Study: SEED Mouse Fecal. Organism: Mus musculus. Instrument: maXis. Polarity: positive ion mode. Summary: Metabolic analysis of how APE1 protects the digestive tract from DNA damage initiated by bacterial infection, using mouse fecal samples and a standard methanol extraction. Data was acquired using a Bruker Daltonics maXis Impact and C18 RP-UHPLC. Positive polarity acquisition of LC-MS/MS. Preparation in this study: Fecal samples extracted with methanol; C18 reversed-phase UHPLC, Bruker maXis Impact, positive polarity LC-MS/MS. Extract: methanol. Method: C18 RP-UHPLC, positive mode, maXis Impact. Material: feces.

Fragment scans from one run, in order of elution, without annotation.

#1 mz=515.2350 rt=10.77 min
123.040 (100), 181.081 (47), 237.104 (43), 137.055 (39), 209.073 (37), 195.096 (31), 255.115 (29), 193.082 (28), 183.060 (27), 197.075 (26), 179.066 (26), 271.109 (24), 121.060 (22), 267.117 (22), 253.098 (21), 223.088 (21), 295.145 (20), 513.253 (20)

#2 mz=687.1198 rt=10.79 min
687.120 (100), 329.150 (5), 181.081 (5), 685.423 (5), 123.040 (4), 137.055 (4), 685.566 (4), 197.075 (3), 209.074 (3), 341.150 (2), 255.117 (2), 195.096 (2), 385.175 (2), 193.081 (2), 183.060 (2), 211.090 (2), 381.180 (2), 237.103 (2)

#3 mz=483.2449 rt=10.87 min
123.041 (100), 237.104 (61), 181.079 (50), 197.074 (47), 295.146 (46), 483.247 (44), 255.115 (42), 121.061 (41), 481.233 (41), 193.080 (40), 209.073 (38), 221.110 (35), 195.096 (35), 179.066 (33), 183.061 (33), 481.268 (33), 137.054 (33), 223.089 (28)

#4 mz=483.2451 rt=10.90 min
123.040 (100), 237.105 (64), 181.080 (51), 209.074 (45), 235.127 (36), 295.146 (35), 481.229 (35), 197.074 (32), 137.055 (30), 223.089 (30), 251.120 (30), 255.115 (28), 483.244 (26), 193.081 (26), 351.173 (26), 179.100 (24), 279.151 (24), 179.063 (24)

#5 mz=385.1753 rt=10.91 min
255.115 (100), 123.040 (67), 183.060 (63), 181.081 (38), 121.060 (34), 197.076 (25), 179.064 (24), 137.054 (23), 223.089 (21), 237.106 (20), 193.080 (19), 195.096 (18), 251.122 (17), 253.100 (16), 165.052 (15), 138.063 (14), 256.119 (14), 209.074 (10)

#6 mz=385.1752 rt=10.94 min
255.115 (100), 123.039 (73), 183.059 (57), 181.080 (46), 195.095 (31), 137.055 (26), 237.105 (24), 121.061 (23), 209.074 (18), 165.050 (18), 223.088 (18), 383.194 (17), 179.066 (16), 253.102 (16), 197.074 (16), 256.118 (16), 193.081 (15), 385.179 (15)

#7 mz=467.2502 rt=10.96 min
123.040 (100), 193.080 (56), 223.089 (53), 209.075 (51), 237.104 (47), 235.126 (45), 181.080 (42), 467.249 (40), 465.228 (38), 177.084 (34), 277.137 (33), 207.095 (31), 137.055 (30), 281.130 (30), 221.111 (28), 251.120 (26), 465.264 (26), 293.132 (25)

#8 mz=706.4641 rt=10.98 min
706.466 (100), 123.040 (7), 329.149 (7), 197.076 (5), 195.095 (4), 181.079 (4), 255.115 (4), 137.055 (3), 403.182 (3), 237.105 (3), 387.191 (3), 193.078 (3), 209.073 (3), 251.121 (3), 311.141 (3), 295.146 (3), 183.058 (3), 385.174 (2)

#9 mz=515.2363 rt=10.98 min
123.040 (100), 255.115 (61), 181.081 (50), 137.055 (50), 197.075 (43), 237.105 (42), 223.089 (34), 195.096 (32), 513.251 (27), 209.073 (27), 267.114 (26), 211.089 (25), 251.119 (24), 253.100 (23), 165.050 (23), 183.059 (22), 235.129 (19), 283.259 (18)

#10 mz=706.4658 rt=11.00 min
706.465 (100), 123.039 (3), 329.149 (3), 137.055 (3), 255.117 (3), 197.075 (3), 409.256 (2), 267.113 (2), 195.096 (2), 181.081 (2), 193.078 (2), 385.176 (2), 209.074 (2), 237.108 (2), 403.185 (2), 211.089 (2), 399.189 (2), 311.138 (1)

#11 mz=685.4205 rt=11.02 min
685.420 (100), 683.581 (3), 123.040 (2), 137.056 (2), 329.150 (1), 197.075 (1), 181.080 (1), 255.116 (1), 209.074 (1), 237.106 (1), 253.099 (1), 195.093 (1), 341.149 (1), 311.143 (1), 369.178 (1), 683.339 (1), 295.146 (1), 383.194 (1)

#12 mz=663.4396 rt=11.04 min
495.256 (100), 123.039 (65), 551.320 (60), 439.197 (48), 197.074 (47), 137.056 (42), 496.259 (39), 329.153 (38), 607.379 (36), 255.118 (33), 209.074 (29), 179.065 (28), 237.106 (26), 552.318 (26), 181.082 (25), 193.079 (24), 343.168 (23), 313.155 (22)

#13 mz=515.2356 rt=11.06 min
123.039 (100), 181.080 (66), 197.074 (59), 267.117 (45), 255.115 (39), 209.074 (37), 137.055 (35), 237.105 (35), 183.060 (31), 195.095 (30), 193.080 (28), 513.253 (27), 179.064 (26), 165.048 (24), 515.243 (22), 211.089 (21), 253.100 (21), 253.137 (21)

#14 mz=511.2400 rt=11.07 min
123.039 (100), 193.081 (60), 181.080 (59), 267.117 (53), 137.055 (49), 509.248 (45), 197.075 (43), 209.074 (42), 223.090 (42), 237.106 (39), 251.118 (34), 295.150 (31), 179.065 (29), 221.111 (28), 121.062 (27), 195.096 (26), 256.260 (24), 283.109 (23)

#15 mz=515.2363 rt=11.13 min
123.039 (100), 181.081 (71), 197.076 (53), 255.117 (51), 195.096 (50), 137.055 (41), 183.061 (35), 267.115 (34), 237.105 (30), 209.073 (30), 269.132 (29), 179.065 (27), 325.155 (26), 295.144 (26), 513.258 (25), 139.072 (25), 193.081 (24), 251.120 (23)

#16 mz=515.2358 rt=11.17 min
123.040 (100), 181.082 (86), 237.107 (62), 195.095 (61), 209.074 (60), 137.056 (58), 255.116 (52), 197.076 (52), 183.061 (40), 513.256 (36), 211.092 (31), 221.112 (30), 223.090 (30), 515.236 (29), 311.142 (28), 193.079 (25), 295.145 (25), 179.064 (24)

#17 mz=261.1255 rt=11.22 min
261.126 (100), 259.107 (5), 189.084 (3), 205.081 (3), 164.102 (3)

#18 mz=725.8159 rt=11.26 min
725.814 (100), 685.424 (7), 686.424 (5), 123.041 (4), 329.150 (3), 209.075 (3), 197.074 (3), 181.081 (2), 438.278 (2), 195.096 (2), 467.301 (2), 267.115 (2), 723.357 (2), 447.284 (2), 235.126 (2), 137.055 (1), 369.184 (1), 496.318 (1)

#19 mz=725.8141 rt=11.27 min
725.814 (100), 685.422 (9), 123.040 (4), 686.427 (3), 237.106 (3), 197.075 (3), 137.055 (2), 329.154 (2), 295.148 (2), 181.081 (2), 255.114 (2), 723.361 (2), 195.097 (2), 409.254 (2), 221.110 (2), 438.280 (1), 403.187 (1), 253.101 (1)

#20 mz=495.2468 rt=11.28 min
123.040 (100), 181.080 (54), 223.090 (43), 209.074 (43), 251.122 (39), 137.055 (39), 193.079 (38), 237.106 (37), 493.228 (36), 293.133 (33), 235.126 (31), 267.113 (31), 197.076 (27), 495.246 (27), 177.085 (25), 251.088 (24), 121.062 (24), 255.116 (23)

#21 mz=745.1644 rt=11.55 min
745.164 (100), 123.040 (5), 255.117 (3), 329.152 (3), 181.082 (3), 137.056 (2), 385.176 (2), 209.075 (2), 195.095 (2), 237.106 (2), 525.341 (2), 197.077 (2), 223.092 (2), 399.194 (1), 211.091 (1), 179.066 (1), 381.184 (1), 441.209 (1)

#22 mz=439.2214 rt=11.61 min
123.040 (100), 181.082 (42), 237.105 (41), 255.116 (37), 193.079 (34), 209.078 (32), 121.061 (31), 235.126 (30), 437.206 (30), 177.087 (29), 195.096 (29), 223.092 (28), 179.067 (26), 197.076 (26), 437.235 (23), 251.123 (23), 137.056 (22), 439.222 (21)

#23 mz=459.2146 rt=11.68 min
123.041 (100), 255.117 (56), 183.061 (45), 137.055 (41), 181.082 (41), 197.076 (40), 269.131 (30), 193.081 (28), 457.345 (24), 329.151 (21), 195.098 (21), 209.076 (19), 253.101 (19), 237.106 (19), 165.051 (18), 267.118 (16), 121.065 (15), 457.230 (15)

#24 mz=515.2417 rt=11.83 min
123.041 (100), 197.077 (59), 181.082 (53), 251.122 (40), 255.119 (39), 195.097 (39), 137.057 (39), 237.108 (35), 209.076 (31), 193.082 (29), 267.116 (24), 211.092 (23), 165.051 (21), 512.495 (21), 256.260 (20), 271.114 (20), 309.161 (20), 253.100 (19)

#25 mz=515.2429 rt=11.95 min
123.041 (100), 255.118 (64), 197.077 (61), 209.076 (60), 181.083 (47), 137.058 (45), 195.097 (38), 193.082 (37), 183.063 (35), 513.260 (34), 223.092 (33), 237.106 (32), 311.145 (30), 269.132 (28), 267.118 (27), 325.159 (27), 121.062 (26), 256.263 (26)

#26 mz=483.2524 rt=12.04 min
123.042 (100), 237.109 (56), 181.083 (52), 197.077 (50), 223.093 (43), 483.251 (41), 209.077 (38), 195.100 (38), 221.116 (37), 179.068 (37), 295.149 (35), 255.122 (34), 137.058 (33), 481.242 (33), 235.129 (31), 351.175 (30), 481.267 (30), 267.119 (30)

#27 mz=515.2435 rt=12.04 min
123.041 (100), 197.079 (83), 181.083 (76), 255.118 (59), 237.109 (59), 137.058 (56), 267.120 (54), 195.099 (41), 209.077 (41), 193.084 (38), 179.068 (31), 251.124 (30), 183.063 (29), 283.261 (27), 513.257 (27), 211.092 (24), 269.135 (24), 313.164 (24)

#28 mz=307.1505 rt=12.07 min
305.156 (100), 307.151 (47), 249.109 (16), 305.206 (16), 251.127 (14), 249.183 (12), 193.083 (11), 205.084 (10), 167.994 (10), 221.119 (9), 123.040 (8), 219.140 (8), 221.148 (7), 261.142 (7), 177.092 (6), 97.103 (6), 179.066 (6), 121.060 (6)

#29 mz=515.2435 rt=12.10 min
123.042 (100), 181.084 (79), 197.078 (60), 325.161 (44), 195.099 (43), 137.056 (40), 209.078 (40), 183.062 (39), 267.119 (33), 255.119 (33), 283.263 (31), 237.110 (30), 251.124 (28), 513.265 (28), 193.082 (26), 177.090 (24), 253.140 (23), 179.067 (22)

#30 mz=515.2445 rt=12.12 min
123.041 (100), 197.079 (58), 237.110 (51), 255.119 (51), 181.083 (45), 209.079 (45), 195.100 (32), 251.127 (31), 513.263 (31), 137.058 (30), 295.151 (30), 183.062 (28), 193.083 (27), 121.064 (26), 177.088 (25), 267.120 (24), 223.098 (23), 211.094 (22)

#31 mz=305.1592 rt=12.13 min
305.158 (100), 167.993 (22), 249.112 (12), 212.235 (11), 303.153 (11), 191.071 (11), 303.123 (7), 168.996 (7), 91.055 (6), 251.125 (6), 80.050 (6), 247.130 (6), 109.069 (5), 179.067 (5), 250.154 (5), 235.093 (5), 303.253 (5)

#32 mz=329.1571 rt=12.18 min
165.114 (100), 124.087 (74), 207.124 (46), 148.089 (29), 255.120 (26), 123.042 (22), 166.098 (20), 183.063 (20), 197.079 (18), 181.085 (17), 230.142 (16), 240.269 (13), 329.157 (12), 326.379 (11), 137.056 (10), 125.069 (9), 189.114 (9), 132.989 (8)
